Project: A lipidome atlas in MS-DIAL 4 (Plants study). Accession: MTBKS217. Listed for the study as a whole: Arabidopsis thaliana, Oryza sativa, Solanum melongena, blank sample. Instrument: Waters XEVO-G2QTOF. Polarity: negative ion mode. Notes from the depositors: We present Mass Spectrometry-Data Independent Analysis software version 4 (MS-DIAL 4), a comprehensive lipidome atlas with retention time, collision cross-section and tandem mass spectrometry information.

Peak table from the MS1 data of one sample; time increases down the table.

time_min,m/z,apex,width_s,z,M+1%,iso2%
6.32,909.679,3.4e2,3,-,-,-
6.32,1093.746,3.3e2,5,-,-,-
6.32,1066.750,2.8e2,3,-,-,-
6.32,485.288,2.6e2,2,-,-,-
6.32,226.896,2.5e2,4,-,-,-
6.32,195.809,4.0e2,3,-,-,-
6.33,902.669,6.9e2,5,-,-,-
6.33,696.468,3.9e2,4,-,-,-
6.33,125.036,2.6e2,5,-,-,-
6.33,937.682,2.6e2,1,-,-,-
6.33,1103.784,2.4e2,2,-,-,-
6.33,929.702,8.1e2,10,-,-,-
6.33,1056.789,6.2e2,1,-,-,-
6.33,726.670,4.1e2,8,1,61,-
6.33,144.922,3.0e2,3,-,-,-
6.34,938.514,3.4e2,2,-,-,-
6.34,918.712,4.6e2,4,-,-,-
6.34,672.477,4.0e2,3,-,-,-
6.34,1127.730,3.8e2,2,-,-,-
6.34,934.709,3.6e2,2,-,-,-
6.34,906.676,3.0e2,3,-,-,-
6.34,915.699,3.3e2,6,-,-,-
6.34,1093.766,3.0e2,1,-,-,-
6.35,938.541,5.3e2,8,-,-,-
6.35,814.556,2.5e2,2,-,-,-
6.35,869.566,6.9e2,3,-,-,-
6.35,670.450,3.6e2,2,-,-,-
6.35,930.702,2.7e2,7,-,-,-
6.35,849.629,2.6e2,2,-,-,-
6.35,201.955,2.5e2,4,-,-,-
6.36,485.280,3.1e2,2,-,-,-
6.36,148.051,2.7e2,9,-,-,-
6.36,877.657,5.7e2,1,1,49,-
6.36,1441.929,5.4e2,3,1,97,-
6.36,863.662,3.4e2,3,-,-,-
6.36,127.051,3.4e2,4,-,-,-
6.37,985.748,7.3e2,4,1,71,-
6.37,257.818,2.8e2,4,-,-,-
6.37,697.482,4.6e2,5,-,-,-
6.37,673.470,3.8e2,2,-,-,-
6.37,150.066,3.8e2,3,-,-,-
6.37,899.706,3.7e2,2,-,-,-
6.37,452.456,3.5e2,3,-,-,-
6.37,255.819,2.6e2,6,-,-,-
6.38,785.662,7.4e2,4,-,-,-
6.38,451.451,6.3e2,5,-,-,-
6.38,888.691,4.1e2,7,-,-,-
6.40,755.651,3.1e2,4,-,-,-
6.40,851.650,2.9e2,4,-,-,-
6.41,1441.949,3.8e2,3,-,-,-
6.41,124.051,4.9e2,13,-,-,-
6.41,808.637,3.8e2,4,-,-,-
6.41,199.804,2.4e2,12,-,-,-
6.42,883.650,5.8e2,4,-,-,-
6.42,914.704,3.6e2,3,-,-,-
6.42,197.807,3.2e2,5,-,-,-
6.42,101.930,2.5e2,6,-,-,-
6.43,630.552,3.5e2,4,-,-,-
6.43,710.667,3.0e2,3,-,-,-
6.43,111.018,2.7e2,6,-,-,-
6.44,748.645,4.6e2,6,1,35,-
6.44,747.656,4.2e2,4,-,-,-
6.44,696.477,3.3e2,5,-,-,-
6.44,1084.777,3.3e2,3,-,-,-
6.44,872.652,2.9e2,4,-,-,-
6.45,912.698,7.5e2,5,-,-,-
6.45,926.720,5.1e2,5,-,-,-
6.45,187.942,4.0e2,13,-,-,-
6.45,925.689,3.4e2,6,-,-,-
6.45,1044.774,3.0e2,3,-,-,-
6.45,917.694,6.0e2,3,-,-,-
6.45,137.004,4.4e2,1,-,-,-
6.45,142.882,3.9e2,9,-,-,-
6.46,726.661,5.2e2,6,-,-,-
6.46,136.051,4.6e2,4,-,-,-
6.46,1441.924,3.0e2,4,-,-,-
6.47,1068.760,6.3e2,2,-,-,-
6.47,693.457,5.5e2,15,-,-,-
6.47,485.289,3.8e2,3,-,-,-
6.48,1073.753,7.2e2,5,1,57,-
6.48,759.653,5.6e2,10,1,76,-
6.48,776.687,4.7e2,3,-,-,-
6.49,1165.757,3.8e2,5,1,61,-
6.49,810.596,2.6e2,5,-,-,-
6.50,1104.727,4.0e2,6,-,-,-
6.50,245.946,3.5e2,2,-,-,-
6.50,1165.740,2.9e2,6,1,81,-
6.50,806.655,2.7e2,4,-,-,-
6.50,944.749,2.6e2,6,-,-,-
6.51,1008.778,5.9e2,5,-,-,-
6.52,697.490,3.6e2,5,-,-,-
6.52,231.933,3.6e2,3,-,-,-
6.52,761.644,3.0e2,5,-,-,-
6.52,691.434,2.9e2,3,-,-,-
6.53,786.669,5.2e2,9,-,-,-
6.53,134.036,3.7e2,3,-,-,-
6.53,592.545,2.9e2,3,-,-,-
6.54,123.055,3.6e2,14,-,-,-
6.54,137.010,3.2e2,3,-,-,-
6.54,112.991,2.5e2,3,-,-,-
6.54,863.647,5.1e2,3,-,-,-
6.54,102.931,2.7e2,2,-,-,-
6.54,914.691,2.7e2,5,-,-,-
6.54,922.650,2.6e2,4,-,-,-
6.54,925.701,3.9e2,3,-,-,-
6.54,952.639,3.4e2,4,-,-,-
6.54,197.811,3.3e2,5,-,-,-
6.54,1100.775,2.6e2,4,-,-,-
6.54,690.592,2.5e2,2,-,-,-
6.55,1008.758,3.0e2,2,-,-,-
6.55,1094.776,2.9e2,6,-,-,-
6.55,930.715,5.2e2,3,-,-,-
6.55,1116.777,4.6e2,3,-,-,-
6.55,575.508,3.7e2,2,-,-,-
6.55,937.642,2.7e2,2,-,-,-
6.56,1099.798,3.6e2,2,-,-,-
6.56,760.662,3.6e2,3,-,-,-
6.56,662.572,2.7e2,3,-,-,-
6.56,943.731,7.8e2,6,-,-,-
6.56,615.542,6.6e2,4,1,57,-
6.56,144.882,5.5e2,3,-,-,-
6.56,127.051,2.6e2,4,-,-,-
6.56,788.683,2.5e2,2,-,-,-
6.57,770.688,5.1e2,11,-,-,-
6.57,547.556,4.6e2,3,-,-,-
6.57,985.744,4.0e2,2,1,59,-
6.57,670.469,2.6e2,2,-,-,-
6.57,913.690,5.8e2,3,-,-,-
6.57,231.929,5.2e2,3,-,-,-
6.57,669.451,5.2e2,5,-,-,-
6.57,101.934,4.7e2,6,-,-,-
6.57,547.541,4.6e2,2,-,-,-
6.57,697.480,3.2e2,2,-,-,-
6.57,694.454,2.8e2,3,-,-,-
6.57,845.716,2.6e2,3,-,-,-
6.57,876.663,7.0e2,6,-,-,-
6.57,884.666,4.6e2,4,-,-,-
6.57,696.475,4.1e2,2,-,-,-
6.57,148.050,3.7e2,2,-,-,-
6.57,120.058,3.2e2,5,-,-,-
6.57,944.716,2.7e2,4,-,-,-
6.58,902.677,7.6e2,4,1,68,-
6.58,930.727,5.3e2,3,-,-,-
6.58,937.658,3.2e2,5,-,-,-
6.58,765.616,2.7e2,3,-,-,-
6.58,107.025,2.6e2,3,-,-,-
6.59,485.286,3.4e2,5,-,-,-
6.59,591.537,3.2e2,2,-,-,-
6.59,162.892,2.4e2,8,-,-,-
6.60,144.924,3.6e2,4,-,-,-
6.60,914.700,3.2e2,5,1,86,-
6.60,231.934,3.0e2,5,-,-,-
6.60,870.618,2.6e2,5,-,-,-
6.60,764.610,5.2e2,4,-,-,-
6.60,903.663,4.2e2,5,-,-,-
6.60,197.810,4.0e2,8,-,-,-
6.61,842.603,4.3e2,3,-,-,-
6.61,1020.772,3.2e2,4,-,-,-
6.61,130.041,3.0e2,2,-,-,-
6.61,134.034,2.8e2,4,-,-,-
6.62,937.543,4.5e2,4,-,-,-
6.62,697.490,3.4e2,3,-,-,-
6.63,581.475,6.8e2,3,-,-,-
6.63,900.701,3.6e2,5,-,-,-
6.63,691.442,2.9e2,6,-,-,-
6.63,912.707,2.9e2,5,-,-,-
6.64,693.463,4.7e2,4,-,-,-
6.64,814.548,4.3e2,6,-,-,-
6.64,219.848,3.5e2,8,-,-,-
6.65,629.538,5.3e2,7,-,-,-
6.66,939.545,4.1e2,5,-,-,-
6.66,1060.766,4.0e2,4,-,-,-
6.67,110.038,3.0e2,2,-,-,-
6.67,123.059,2.9e2,8,-,-,-
6.67,925.720,2.6e2,6,-,-,-
6.68,159.977,7.1e2,10,-,-,-
6.68,1001.674,3.1e2,7,-,-,-
6.68,1046.799,2.6e2,4,-,-,-
6.68,843.604,2.5e2,6,-,-,-
6.69,125.035,4.4e2,4,-,-,-
6.69,150.067,3.0e2,9,-,-,-
6.71,753.688,4.5e2,11,-,-,-
6.72,939.662,3.7e2,4,-,-,-
6.72,987.771,3.4e2,6,-,-,-
6.73,929.703,3.4e2,6,-,-,-
6.74,1129.795,6.5e2,4,-,-,-
6.74,956.742,5.0e2,4,-,-,-
6.74,897.671,4.2e2,5,-,-,-
6.74,670.452,2.9e2,3,-,-,-
6.75,136.052,4.3e2,5,-,-,-
6.75,799.684,5.5e2,7,1,48,-
6.75,896.656,5.3e2,3,-,-,-
6.75,142.883,4.4e2,6,-,-,-
6.75,245.950,3.5e2,3,-,-,-
6.75,770.666,3.3e2,2,-,-,-
6.76,772.668,7.5e2,2,1,51,53
6.76,903.696,3.8e2,2,-,-,-
6.76,226.906,2.7e2,3,-,-,-
6.76,938.539,5.3e2,3,-,-,-
6.76,930.719,4.1e2,3,-,-,-
